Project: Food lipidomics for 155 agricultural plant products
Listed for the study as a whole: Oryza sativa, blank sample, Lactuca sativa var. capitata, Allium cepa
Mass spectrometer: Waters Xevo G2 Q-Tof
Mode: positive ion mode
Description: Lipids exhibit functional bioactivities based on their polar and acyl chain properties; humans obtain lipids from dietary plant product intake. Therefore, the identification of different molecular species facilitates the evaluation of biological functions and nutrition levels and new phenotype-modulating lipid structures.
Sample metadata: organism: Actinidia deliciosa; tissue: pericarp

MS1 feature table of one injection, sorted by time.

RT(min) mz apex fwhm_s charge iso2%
7.19 1006.806 3.3e3 8 1 -
7.19 960.763 3.1e3 5 1 -
7.19 904.735 2.5e3 5 1 -
7.19 911.654 1.7e3 7 1 29
7.20 946.768 1.2e3 8 - -
7.27 816.686 1.9e3 6 - -
7.27 878.725 1.6e3 5 - -
7.28 840.706 3.7e3 5 1 25
7.28 882.747 1.1e3 4 - -
7.31 980.274 1.3e3 2 1 -
7.32 907.746 1.6e3 6 - -
7.34 866.722 1.1e4 4 1 25
7.34 908.760 2.1e3 5 1 -
7.37 692.596 1.1e4 4 1 15
7.38 734.637 2.1e3 3 1 -
7.38 733.613 1.8e3 4 - -
7.38 733.624 1.9e3 4 - -
7.44 803.690 6.6e3 5 1 14
7.44 920.766 5.4e3 6 1 -
7.44 1008.823 3.0e3 8 1 -
7.44 906.752 2.3e3 7 1 -
7.44 913.669 2.0e3 5 1 22
7.44 893.601 2.0e3 4 - -
7.45 892.737 2.0e5 5 1 22
7.45 934.776 1.7e4 6 1 15
7.45 933.764 1.4e4 6 - -
7.45 897.696 6.2e3 6 1 17
7.45 820.714 3.7e3 6 1 -
7.45 962.782 3.2e3 4 1 -
7.45 948.771 1.8e3 7 1 -
7.47 936.802 1.7e3 8 1 -
7.47 896.740 1.1e3 6 - -
7.55 919.754 4.1e3 4 - -
7.55 818.700 6.0e3 4 1 -
7.55 842.722 3.8e3 3 1 -
7.56 800.669 1.5e3 2 - -
7.56 801.672 1.2e3 5 - -
7.56 880.735 2.4e3 5 - -
7.56 960.784 1.2e3 2 - -
7.56 918.753 6.6e3 4 - -
7.56 704.631 1.8e3 6 1 -
7.57 391.284 1.2e3 31 - -
7.57 872.564 1.4e3 10 - -
7.57 960.796 1.2e3 2 - -
7.60 147.932 1.1e3 15 - -
7.60 170.129 1.1e3 3 - -
7.61 391.279 1.1e3 3 - -
7.63 726.694 1.6e3 5 - -
7.63 871.572 1.3e3 3 1 -
7.65 816.692 1.6e3 5 1 -
7.66 873.688 2.8e3 7 1 28
7.68 868.736 8.8e4 5 1 21
7.68 910.774 9.7e3 6 1 12
7.68 694.610 8.6e3 6 1 15
7.68 909.762 7.3e3 6 - -
7.68 984.834 1.5e3 7 - -
7.68 735.642 1.4e3 6 - -
7.69 871.758 3.2e3 8 - -
7.69 984.806 1.2e3 8 - -
7.71 894.751 1.2e5 5 1 23
7.71 536.436 1.1e4 11 1 11
7.71 935.778 9.7e3 6 - -
7.71 923.783 2.6e3 9 1 -
7.71 908.761 2.3e3 6 - -
7.74 936.790 1.2e4 6 1 22
7.74 899.705 3.8e3 6 1 17
7.74 1010.839 2.3e3 6 1 13
7.74 964.792 1.9e3 4 1 29
7.74 915.683 1.3e3 4 - -
7.80 880.716 9.0e3 5 1 28
7.80 818.720 1.5e3 4 1 -
7.81 920.769 6.8e3 5 1 55
7.81 961.792 1.2e3 3 1 -
7.82 871.571 1.6e3 7 - -
7.84 820.718 6.3e3 5 1 -
7.84 844.737 6.0e3 5 1 20
7.84 803.691 2.5e3 5 - -
7.84 749.618 2.3e3 5 - -
7.84 706.649 1.2e3 3 1 -
7.85 750.623 2.0e3 6 - -
7.86 766.648 8.9e4 5 1 19
7.86 855.520 9.3e3 6 1 110
7.86 809.698 1.8e3 6 - -
7.87 771.602 1.6e3 4 - -
7.87 859.515 1.2e3 8 1 -
7.87 787.577 1.1e3 3 1 -
7.89 882.756 3.4e3 4 1 -
7.89 908.773 1.3e3 6 - -
7.93 884.768 1.3e3 8 - -
7.93 885.767 1.2e3 6 - -
7.94 870.753 5.8e4 6 1 20
7.94 911.783 6.1e3 6 - -
7.94 875.716 2.2e3 6 1 15
7.96 912.787 5.8e3 6 1 11
7.96 986.822 1.6e3 3 - -
7.97 818.703 4.0e3 5 1 28
7.97 801.675 2.5e3 5 1 -
7.97 417.337 1.4e3 6 - -
7.99 896.769 5.4e4 6 1 20
7.99 670.611 8.1e3 5 1 13
7.99 937.799 4.8e3 8 - -
7.99 711.642 1.4e3 5 - -
7.99 712.641 1.3e3 5 - -
7.99 917.704 1.2e3 5 - -
7.99 536.431 1.1e3 5 - -
8.00 938.809 6.7e3 11 1 -
8.00 901.726 2.3e3 5 1 22
8.00 712.657 2.3e3 7 1 -
8.01 924.809 1.8e3 5 - -
8.01 966.813 1.4e3 5 - -
8.01 794.719 1.1e3 9 - -
8.02 696.632 3.5e3 6 1 -
8.07 699.639 2.7e3 5 - -
8.07 754.730 1.9e3 7 1 8
8.07 820.737 1.6e3 6 1 -
8.08 658.611 9.3e3 5 1 15
8.08 700.650 2.7e3 5 - -
8.09 924.798 2.6e3 7 1 -
8.09 641.585 2.4e3 4 1 11
8.11 922.787 5.0e3 6 1 -
8.11 684.630 3.0e3 6 1 17
8.11 964.818 1.2e3 4 - -
8.11 782.717 1.2e3 7 - -
8.12 966.805 1.2e3 4 - -
8.16 682.652 1.9e3 4 - -
8.16 170.129 1.1e3 9 - -
8.16 884.770 2.0e3 4 1 32
8.17 939.824 1.3e3 1 - -
8.17 808.743 1.4e3 8 1 -
8.17 871.577 1.2e3 18 - -
8.20 846.754 1.3e4 5 1 20
8.20 888.793 2.8e3 5 1 -
8.23 887.783 1.7e3 6 - -
8.24 872.770 3.1e4 6 1 23
8.24 914.812 3.9e3 5 1 -
8.24 913.798 3.5e3 7 - -
8.25 878.732 1.2e3 3 - -
8.29 898.785 2.6e4 10 1 25
8.29 803.690 5.0e3 5 1 14
8.29 821.718 2.3e3 5 - -
8.29 939.832 1.3e3 5 - -
8.30 417.336 4.3e3 6 1 7
8.30 802.687 1.6e3 6 - -
8.30 941.833 1.5e3 10 - -
8.33 672.628 6.2e3 5 1 -
8.33 832.714 2.8e3 5 1 -
8.33 815.685 1.5e3 5 1 22
8.34 796.733 2.0e3 5 - -
8.34 713.656 1.6e3 4 - -
8.37 940.825 3.3e3 11 - -
8.37 822.754 2.3e3 9 1 -
8.37 698.646 1.6e3 6 1 -
8.39 409.382 1.6e3 6 1 -
8.40 900.779 2.8e3 2 - -
8.42 924.803 3.6e3 5 1 -
8.42 860.768 1.2e3 14 1 -
8.46 891.810 1.6e3 3 - -
8.46 699.642 1.1e3 3 1 -
8.47 966.854 1.5e3 3 - -
8.47 886.786 1.3e3 4 1 30
8.48 698.646 2.6e3 5 - -
8.48 966.849 1.5e3 7 - -
8.48 889.801 1.4e3 6 - -
8.50 848.770 1.1e4 7 1 18
8.50 782.759 1.8e3 4 1 -
8.50 924.812 1.6e3 5 - -
8.54 916.825 2.8e3 6 1 -
8.55 874.785 1.9e4 7 1 19
8.55 915.813 2.2e3 10 - -
8.56 746.671 1.4e3 6 - -
8.57 686.644 1.5e4 6 1 -
8.57 704.630 1.1e4 14 1 -
8.57 409.381 8.5e3 15 1 -
8.57 727.667 3.5e3 6 - -
8.57 670.611 1.3e3 6 - -
8.59 728.677 2.6e3 6 1 -
8.59 669.614 2.3e3 6 1 -
8.61 900.797 1.5e4 9 1 22
8.61 941.826 1.8e3 10 - -
8.62 395.365 2.3e3 9 - -
8.62 836.762 1.6e3 7 1 18
8.62 712.661 1.6e3 7 - -
8.63 690.614 6.0e3 8 1 -
8.63 673.585 1.7e3 7 1 -
8.65 834.729 2.8e3 6 - -
8.65 941.814 1.9e3 8 - -
8.65 916.810 1.3e3 5 1 13
8.67 417.334 2.4e3 6 1 -
8.67 817.705 2.2e3 6 1 -
8.67 942.836 1.6e3 4 - -
8.71 815.682 1.7e3 5 - -
8.72 926.814 1.5e3 6 1 37
8.74 871.567 1.1e3 9 - -
8.76 824.765 2.4e3 6 - -
8.76 950.825 1.5e3 6 1 -
8.79 391.284 1.4e3 10 - -
8.79 825.772 1.3e3 3 - -
8.79 678.614 3.5e3 6 1 -
8.81 383.364 2.3e3 4 - -
8.81 852.789 1.5e3 2 - -
